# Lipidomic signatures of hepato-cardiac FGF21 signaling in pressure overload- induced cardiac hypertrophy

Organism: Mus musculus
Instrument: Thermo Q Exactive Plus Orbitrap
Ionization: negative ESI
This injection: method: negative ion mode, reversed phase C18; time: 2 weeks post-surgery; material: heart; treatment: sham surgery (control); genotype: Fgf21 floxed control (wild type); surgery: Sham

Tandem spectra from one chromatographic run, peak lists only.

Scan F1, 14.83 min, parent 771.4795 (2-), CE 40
above 20% of base peak: 152.9947 / 279.2327 / 327.2331 / 415.2265
below 20%: 280.2362 / 283.2429 / 328.2370 / 463.2261 / 616.3679 / 1215.7191

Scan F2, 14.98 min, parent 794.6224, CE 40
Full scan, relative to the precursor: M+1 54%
above 20% of base peak: 204.0428 / 219.0659 / 779.6008 / 794.6238
below 20%: 102.8907 / 123.8640 / 127.1577 / 136.0161 / 173.0596 / 191.0339 / 191.0709 / 201.0547 / 203.0341 / 218.0588 / 233.0824 / 248.1063 / 249.1095 / 272.8239 / 287.1301 / 604.2896 / 611.2252 / 764.5737

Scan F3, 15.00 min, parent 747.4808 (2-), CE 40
above 20% of base peak: 152.9947 / 279.2325
below 20%: 280.2361 / 283.2411 / 327.2333 / 415.2265 / 416.2300 / 463.2277

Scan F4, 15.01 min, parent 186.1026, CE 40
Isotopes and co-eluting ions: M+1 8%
above 20% of base peak: 186.1028
below 20%: 61.0871 / 70.0601 / 95.8914 / 125.0960 / 170.0717

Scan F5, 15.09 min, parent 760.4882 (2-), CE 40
above 20% of base peak: 152.9947 / 279.2326 / 305.2485 / 415.2265
below 20%: 280.2359 / 283.2431 / 306.2503 / 327.2333 / 328.2369 / 416.2305 / 441.2404 / 463.2292 / 628.5226 / 1193.7321

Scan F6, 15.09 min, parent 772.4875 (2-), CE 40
above 20% of base peak: 152.9947 / 279.2327 / 281.2480 / 327.2334 / 415.2259
below 20%: 132.1045 / 166.6019 / 179.0058 / 264.3256 / 280.2371 / 283.2434 / 309.8095 / 328.2335 / 329.2491 / 387.8156 / 463.2245 / 617.3739 / 669.9003 / 1047.3394 / 1217.7219

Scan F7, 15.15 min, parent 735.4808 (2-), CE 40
above 20% of base peak: 279.2328 / 280.2352 / 303.2326
below 20%: 152.9949 / 304.2369 / 415.2267 / 416.2296

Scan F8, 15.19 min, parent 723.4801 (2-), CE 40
above 20% of base peak: 279.2326
below 20%: 152.9947 / 280.2364 / 415.2268 / 1167.7236

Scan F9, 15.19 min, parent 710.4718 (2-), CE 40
above 20% of base peak: 152.9945 / 253.2179 / 279.2326 / 415.2273
below 20%: 280.2365 / 389.2126 / 667.5685 / 710.4763

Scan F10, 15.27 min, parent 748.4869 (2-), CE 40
above 20% of base peak: 152.9947 / 279.2326 / 281.2480 / 415.2265
below 20%: 280.2368 / 282.2512 / 283.2432 / 327.2332 / 329.2489 / 416.2294 / 417.2423 / 463.2247

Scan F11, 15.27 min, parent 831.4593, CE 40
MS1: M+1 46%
above 20% of base peak: 78.9575 / 152.9947 / 279.2329 / 831.4587
below 20%: 96.9680 / 167.8784 / 226.8140 / 265.3313 / 415.2272 / 424.1139 / 695.4706

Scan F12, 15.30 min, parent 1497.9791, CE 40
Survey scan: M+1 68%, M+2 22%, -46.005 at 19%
above 20% of base peak: 152.9947 / 279.2325 / 281.2484 / 415.2265 / 697.4832 / 743.4681 / 1497.9823
below 20%: 327.2333 / 417.2422 / 433.2362 / 463.2257 / 695.4674 / 745.4833 / 753.5101 / 799.4937 / 833.4758 / 879.4598

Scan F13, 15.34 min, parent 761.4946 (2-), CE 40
above 20% of base peak: 152.9950 / 279.2324 / 307.2637 / 415.2262
below 20%: 187.5697 / 280.2365 / 283.2413 / 305.2481 / 327.2333 / 383.0526 / 401.7191 / 443.2568 / 463.2253 / 785.8168 / 1203.7108 / 1253.2341 / 1282.6068 / 1298.8593

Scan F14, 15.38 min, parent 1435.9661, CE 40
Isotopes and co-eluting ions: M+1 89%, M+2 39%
above 20% of base peak: 152.9948 / 267.2329 / 279.2327 / 415.2272 / 683.4667 / 695.4673 / 1435.9658
below 20%: 403.2272 / 433.2366 / 739.4930 / 751.4921 / 819.4633

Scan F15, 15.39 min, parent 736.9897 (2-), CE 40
above 20% of base peak: 279.2327 / 280.2368 / 305.2485
below 20%: 152.9944 / 281.2477 / 306.2521 / 415.2260 / 416.2279

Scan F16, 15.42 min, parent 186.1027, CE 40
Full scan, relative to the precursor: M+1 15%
above 20% of base peak: 186.1027
below 20%: 116.9948 / 120.0602 / 142.8965 / 145.0766 / 158.8919 / 170.0715

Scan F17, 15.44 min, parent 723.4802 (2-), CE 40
above 20% of base peak: 152.9945 / 279.2325
below 20%: 280.2361 / 283.2641 / 303.2339 / 415.2274 / 419.2572 / 437.2702 / 723.4909 / 1167.7245

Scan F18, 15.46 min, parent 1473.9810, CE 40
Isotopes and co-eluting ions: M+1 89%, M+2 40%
above 20% of base peak: 152.9947 / 279.2325 / 415.2266 / 1473.9817
below 20%: 281.2483 / 303.2326 / 305.2482 / 417.2426 / 433.2365 / 695.4677 / 697.4834 / 719.4678 / 721.4825

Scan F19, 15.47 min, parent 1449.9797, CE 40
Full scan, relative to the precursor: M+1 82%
above 20% of base peak: 152.9947 / 279.2325 / 415.2266 / 695.4676 / 697.4830 / 1449.9821
below 20%: 281.2484 / 417.2419 / 433.2363 / 751.4941 / 753.5092 / 831.4603 / 833.4760

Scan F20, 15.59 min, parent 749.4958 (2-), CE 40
above 20% of base peak: 152.9949 / 279.2329 / 281.2482
below 20%: 171.5986 / 228.9890 / 250.8057 / 280.2372 / 282.2521 / 283.2442 / 327.2326 / 415.2282 / 417.2398 / 463.2267 / 1239.8242

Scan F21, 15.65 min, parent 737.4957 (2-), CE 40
above 20% of base peak: 279.2328 / 281.2484 / 305.2496 / 307.2647 / 415.2252
below 20%: 104.6441 / 152.9947 / 175.1103 / 185.8392 / 224.6716 / 275.6603 / 280.2351 / 282.2503 / 443.2564 / 1287.5098

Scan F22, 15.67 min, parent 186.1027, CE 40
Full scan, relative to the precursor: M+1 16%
above 20% of base peak: 186.1029
below 20%: 87.8955 / 116.9940 / 142.8972 / 145.0761 / 170.0716 / 184.0430

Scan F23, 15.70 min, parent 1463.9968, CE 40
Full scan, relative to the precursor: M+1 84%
above 20% of base peak: 152.9946 / 279.2325 / 415.2263 / 695.4670 / 711.4985 / 1463.9979
below 20%: 267.2342 / 281.2492 / 293.2493 / 295.2635 / 433.2386 / 697.4872 / 709.4871 / 847.4921

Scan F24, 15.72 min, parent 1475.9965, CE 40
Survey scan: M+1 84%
above 20% of base peak: 152.9947 / 279.2325 / 281.2481 / 1475.9966
below 20%: 255.2330 / 305.2481 / 307.2638 / 415.2268 / 417.2416 / 433.2356 / 695.4678 / 697.4828 / 699.4960 / 719.4658 / 721.4831 / 723.4987 / 857.4788

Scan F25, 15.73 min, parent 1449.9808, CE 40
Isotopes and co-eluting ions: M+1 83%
above 20% of base peak: 152.9947 / 279.2325 / 415.2266 / 695.4675 / 697.4827 / 1449.9807
below 20%: 280.2364 / 281.2481 / 417.2413 / 433.2359 / 696.4694 / 753.5090 / 831.4570 / 833.4750

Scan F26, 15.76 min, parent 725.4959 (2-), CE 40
above 20% of base peak: 152.9947 / 279.2326 / 281.2484 / 415.2275
below 20%: 280.2364 / 282.2515 / 416.2318 / 417.2396 / 1169.7437 / 1170.7590

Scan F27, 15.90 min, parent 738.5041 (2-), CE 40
above 20% of base peak: 152.9947 / 279.2325 / 281.2483 / 307.2639 / 309.2796 / 415.2266
below 20%: 280.2367 / 282.2523 / 305.2479 / 308.2658 / 310.2828 / 416.2317 / 417.2415

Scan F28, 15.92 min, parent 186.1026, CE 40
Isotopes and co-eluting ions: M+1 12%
above 20% of base peak: 186.1027
below 20%: 92.9939 / 97.9303 / 125.0956 / 145.0757 / 158.8922 / 170.0715

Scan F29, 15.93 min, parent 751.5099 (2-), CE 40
above 20% of base peak: 152.9948 / 279.2323 / 281.2479 / 305.2481 / 307.2640 / 309.2802
below 20%: 120.6201 / 280.2375 / 282.2519 / 283.2640 / 308.2690 / 327.2344 / 415.2273 / 417.2433 / 441.2423 / 443.2613 / 595.8992 / 690.4030 / 864.0252 / 963.8097 / 1195.7811 / 1493.4266

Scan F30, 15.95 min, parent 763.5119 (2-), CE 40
above 20% of base peak: 152.9947 / 279.2330 / 281.2483 / 309.2788 / 327.2336 / 415.2275
below 20%: 112.1472 / 124.4506 / 172.6844 / 214.4449 / 280.2372 / 282.2526 / 283.2420 / 304.5453 / 310.2831 / 328.2381 / 445.2730 / 463.2252 / 524.8797 / 597.0199 / 850.2376 / 1038.6191
